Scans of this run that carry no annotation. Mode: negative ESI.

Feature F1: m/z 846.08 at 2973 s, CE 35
over 20%: 743.99 785.79 799.92 841.47 | 5 to 20%: 825.80

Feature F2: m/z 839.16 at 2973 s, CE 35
over 20%: 277.03 437.11 623.22 724.40 742.93 756.36 771.80 792.57 808.39 816.18 | 5 to 20%: 806.88

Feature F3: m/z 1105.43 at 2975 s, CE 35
over 20%: 977.07 1086.22 1086.90 | 5 to 20%: 1096.44

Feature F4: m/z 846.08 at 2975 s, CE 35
over 20%: 611.54 726.84 781.55 799.55 815.34 828.20 829.94 | 5 to 20%: 327.43 639.92 641.04 715.38 775.58 782.23 845.81

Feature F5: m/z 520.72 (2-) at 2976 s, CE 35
over 20%: 358.45 379.75 425.16 448.66 457.14 458.01 474.28 475.41 476.88 482.67 484.15 488.99 783.69 | 5 to 20%: 424.10 428.20 430.14 435.70 502.66

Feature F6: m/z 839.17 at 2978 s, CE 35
over 20%: 479.72 557.23 714.16 792.73 820.74 839.51 | 5 to 20%: 822.37

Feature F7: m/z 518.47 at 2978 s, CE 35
over 20%: 430.48 433.22 472.10 475.62 482.29 483.13 495.60 500.03 500.73 | 5 to 20%: 428.14 434.26 459.26 473.14 474.15 481.24 501.36 504.56 518.84

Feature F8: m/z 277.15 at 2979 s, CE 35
over 20%: 259.22 | 5 to 20%: 199.16 215.16 230.98 232.94 241.15 | up to 5%: 179.12 200.99 208.86 233.68 243.21 273.01

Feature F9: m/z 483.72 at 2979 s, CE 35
over 20%: 306.53 310.92 361.27 387.47 392.23 392.92 415.87 421.32 434.71 437.40 438.22 440.18 447.21 455.49 460.04 460.98 463.15 465.35

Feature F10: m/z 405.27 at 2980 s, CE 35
over 20%: 359.20 370.11 | 5 to 20%: 291.17 337.12 341.35 357.36 361.05 362.23 387.06 | up to 5%: 127.12 221.28 309.07 360.05 367.45 401.17

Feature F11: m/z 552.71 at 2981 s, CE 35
over 20%: 354.87 363.06 428.18 453.07 495.07 506.36 507.16 509.11 516.12 534.50 535.16 | 5 to 20%: 460.41 507.97

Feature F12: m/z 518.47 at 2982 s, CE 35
over 20%: 418.66 422.16 427.57 428.94 444.82 456.69 472.20 473.04 482.30 490.88 500.00 500.74 503.40 509.88 518.75 | 5 to 20%: 450.12 455.03 474.70

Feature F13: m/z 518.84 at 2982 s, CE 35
over 20%: 310.97 397.28 431.26 456.32 473.50 482.12 483.17 500.95 | 5 to 20%: 257.37 281.16 413.24 451.03 455.27 472.45 480.33 481.04 509.82 519.06

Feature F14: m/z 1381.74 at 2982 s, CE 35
over 20%: 1345.47

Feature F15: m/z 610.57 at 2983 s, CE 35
over 20%: 464.33 468.04 536.51 541.92 563.79 564.98 571.60 581.75 592.07 592.92 600.29 601.39 610.74 | 5 to 20%: 480.20 519.78 541.32 567.03 574.28

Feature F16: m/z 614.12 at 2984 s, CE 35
over 20%: 471.39 517.91 532.19 539.99 548.40 551.29 568.03 569.79 583.91 586.62 596.05 598.97 604.83 | 5 to 20%: 352.04 466.36

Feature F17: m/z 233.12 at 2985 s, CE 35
over 20%: 215.07 | up to 5%: 189.04

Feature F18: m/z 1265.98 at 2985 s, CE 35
over 20%: 823.98 1106.03 1181.04 1196.16 1210.30 1221.77 1266.18 | 5 to 20%: 1243.40

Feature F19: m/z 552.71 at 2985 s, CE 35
over 20%: 310.03 441.36 456.46 462.74 479.34 489.34 506.25 507.41 508.57 516.28 533.43 534.51 535.45 552.40 | 5 to 20%: 271.31 363.28 480.82 493.79

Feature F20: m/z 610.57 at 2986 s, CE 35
over 20%: 295.58 301.14 591.97 593.01 600.91 602.52 610.38 | 5 to 20%: 285.02 288.82 329.31 514.42 522.10 541.96 547.38 562.59 565.02 578.19

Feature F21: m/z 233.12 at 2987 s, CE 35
over 20%: 215.08 | up to 5%: 188.91 217.08 233.15

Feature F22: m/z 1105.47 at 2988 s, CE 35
over 20%: 827.25 1069.24 1086.54 1087.58 | 5 to 20%: 876.12

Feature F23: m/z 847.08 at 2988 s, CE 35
over 20%: 689.85 713.63 761.49 763.14 781.67 788.45 800.85 824.73 827.22 828.81 836.57 837.60 | 5 to 20%: 762.46 810.05 846.89

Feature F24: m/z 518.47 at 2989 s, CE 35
over 20%: 400.76 403.83 455.36 470.01 472.49 475.74 482.11 483.18 491.18 500.04 500.76 501.55 504.90 | 5 to 20%: 315.08 392.00 445.59 471.70 473.19

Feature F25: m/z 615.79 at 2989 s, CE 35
over 20%: 459.95 468.65 525.16 554.14 568.85 570.73 579.83 583.29 593.30 598.05 | 5 to 20%: 286.93 297.06 517.38 524.16 538.95 572.53 578.22 598.81

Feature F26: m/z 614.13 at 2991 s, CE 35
over 20%: 280.70 404.39 475.57 539.39 546.98 554.23 567.61 570.50 596.78 | 5 to 20%: 429.51 546.32

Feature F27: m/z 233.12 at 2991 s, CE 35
over 20%: 215.10 | up to 5%: 189.04 217.10 233.19

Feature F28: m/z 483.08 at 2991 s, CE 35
over 20%: 400.84 401.89 415.24 436.33 437.15 446.51 447.14 452.38 461.37 464.45 465.20 483.09 | 5 to 20%: 311.15 368.60 428.24 439.14 474.12 | up to 5%: 338.24

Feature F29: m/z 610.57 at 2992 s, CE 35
over 20%: 539.76 542.79 547.12 564.73 565.74 592.06 601.59 610.69 | 5 to 20%: 371.80 563.77 567.15 589.87 596.92

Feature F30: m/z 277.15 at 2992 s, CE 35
over 20%: 259.17 | 5 to 20%: 199.07 215.05 233.14 241.11 | up to 5%: 134.99 146.63 151.06 175.03 193.14 204.80 213.18 217.03 249.11 277.13

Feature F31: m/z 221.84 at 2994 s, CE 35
over 20%: 203.84 | 5 to 20%: 177.35 205.26 221.71 | up to 5%: 185.83 192.07

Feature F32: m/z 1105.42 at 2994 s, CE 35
over 20%: 644.14 1008.69 1086.20 | 5 to 20%: 744.14 1105.47

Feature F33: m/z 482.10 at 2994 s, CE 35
over 20%: 315.60 368.07 386.21 393.98 395.26 397.94 413.64 419.22 435.44 438.93 445.02 446.25 455.09 463.36 464.02 465.23 473.08 477.59

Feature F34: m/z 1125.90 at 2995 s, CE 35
over 20%: 961.68 1040.25

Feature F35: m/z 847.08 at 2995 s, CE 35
over 20%: 761.95 762.94 778.97 824.99 828.71 830.79 840.06 | 5 to 20%: 827.71

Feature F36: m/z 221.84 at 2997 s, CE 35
over 20%: 203.85

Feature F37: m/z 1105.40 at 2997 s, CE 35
over 20%: 709.95 732.38 991.61 1086.15 | 5 to 20%: 1066.81

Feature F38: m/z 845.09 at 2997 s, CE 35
over 20%: 677.02 800.85 821.94 826.21 827.08 837.10 | 5 to 20%: 656.10 824.83 841.11

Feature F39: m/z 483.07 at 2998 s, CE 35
over 20%: 232.11 267.03 368.22 383.37 387.19 395.35 402.66 423.21 436.50 437.15 444.15 446.75 447.36 459.86 460.76 465.08 474.77 482.95

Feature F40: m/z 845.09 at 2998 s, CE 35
over 20%: 753.57 754.56 823.86 827.72 837.10 | 5 to 20%: 457.75 540.11 757.83 809.62 811.72 | up to 5%: 834.70

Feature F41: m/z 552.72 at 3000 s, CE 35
over 20%: 456.33 490.96 506.65 523.10 533.19 534.16 534.95 535.73 536.97 542.74 543.53 | 5 to 20%: 226.14 339.97 435.70 453.19 478.29 490.28 510.90

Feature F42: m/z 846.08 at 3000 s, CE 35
over 20%: 750.64 772.13 774.70 799.97 801.51 802.45 845.74 | 5 to 20%: 338.05 783.27

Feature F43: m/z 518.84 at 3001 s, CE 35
over 20%: 455.05 457.31 473.22 474.36 482.38 485.16 495.16 501.24 518.70 | 5 to 20%: 263.03 311.10 351.01 373.28 429.92 441.25 456.21 483.58 503.70

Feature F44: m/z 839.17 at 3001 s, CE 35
over 20%: 709.29 771.01 774.29 792.77 800.92 807.15 821.52 823.91 826.23 830.51 | 5 to 20%: 297.13

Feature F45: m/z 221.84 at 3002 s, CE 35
over 20%: 203.85 | 5 to 20%: 177.16 | up to 5%: 123.20 141.31 147.89 165.04 221.56

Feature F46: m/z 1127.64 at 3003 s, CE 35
over 20%: 1039.48 1065.37 1127.56 | 5 to 20%: 1113.52

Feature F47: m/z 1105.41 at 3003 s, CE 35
over 20%: 645.40 1086.28 | 5 to 20%: 643.96 1061.04

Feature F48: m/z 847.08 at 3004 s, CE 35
over 20%: 563.11 732.99 760.47 787.27 800.48 818.94 829.08 | 5 to 20%: 758.77

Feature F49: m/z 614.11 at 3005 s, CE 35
over 20%: 466.16 528.89 544.14 557.13 558.79 567.89 574.97 595.82 596.76 604.94 609.13 | 5 to 20%: 294.69 345.22 471.15 490.31 591.49 613.76 | up to 5%: 593.84

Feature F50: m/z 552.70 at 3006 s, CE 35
over 20%: 185.12 355.24 461.51 485.16 506.05 508.00 508.82 509.83 514.33 534.09 534.88 544.07 | 5 to 20%: 455.90 491.02 507.09 517.13 537.05 539.91

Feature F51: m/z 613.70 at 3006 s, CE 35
over 20%: 234.86 527.99 565.29 566.77 570.05 570.83 577.45 585.04 596.12 613.74 | 5 to 20%: 356.01 384.77 402.22 467.26 512.94 541.12 595.09 597.08

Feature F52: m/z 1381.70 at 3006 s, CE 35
over 20%: 1246.63 1337.17

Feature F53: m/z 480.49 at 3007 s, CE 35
over 20%: 334.08 432.31 434.01 442.27 443.92 461.98 | 5 to 20%: 263.19 311.29 408.64 412.92 418.01 425.05 435.07 436.00 437.17 463.29 471.98 | up to 5%: 457.46

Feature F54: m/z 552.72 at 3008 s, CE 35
over 20%: 221.77 374.78 399.24 424.31 456.35 469.36 506.03 507.35 508.38 518.10 520.71 534.06 534.76 538.06 552.94 | 5 to 20%: 311.31 495.29

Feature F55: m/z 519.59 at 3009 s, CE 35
over 20%: 412.80 424.37 473.07 474.59 482.37 483.41 491.03 501.82 517.15 | 5 to 20%: 363.60 384.29 407.13 427.67 429.11 448.12 456.09 459.48 484.42

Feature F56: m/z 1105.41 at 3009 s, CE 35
over 20%: 1059.45 1074.30 1086.13

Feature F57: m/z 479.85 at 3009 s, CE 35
over 20%: 219.86 433.60 434.44 454.00 461.66 | 5 to 20%: 321.85 326.33 349.07 379.29 384.18 395.27 408.17 411.96 415.45 416.55 444.05 450.58 458.08

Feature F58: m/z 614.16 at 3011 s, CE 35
over 20%: 426.86 512.98 530.12 549.85 567.12 568.08 569.81 571.35 578.22 595.74 596.35 597.53 603.33 | 5 to 20%: 353.57 389.11 517.56 605.95 614.13

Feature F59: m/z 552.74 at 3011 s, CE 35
over 20%: 496.65 506.82 534.80 550.24 | 5 to 20%: 235.10 272.01 287.14 375.13 455.95 480.07 507.49 508.37 514.34 533.50 543.48 544.43 552.88 | up to 5%: 221.72

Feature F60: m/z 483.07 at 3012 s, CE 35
over 20%: 224.95 226.99 423.50 436.95 438.23 439.30 440.00 446.36 447.10 451.93 460.01 464.62 465.58 474.00 | 5 to 20%: 296.84 369.04 445.13 456.80

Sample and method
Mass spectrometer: LTQ-FT (Thermo Fisher Scientific)
Sample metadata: blank injection
Data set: LC-MS analysis of parsley
Accession: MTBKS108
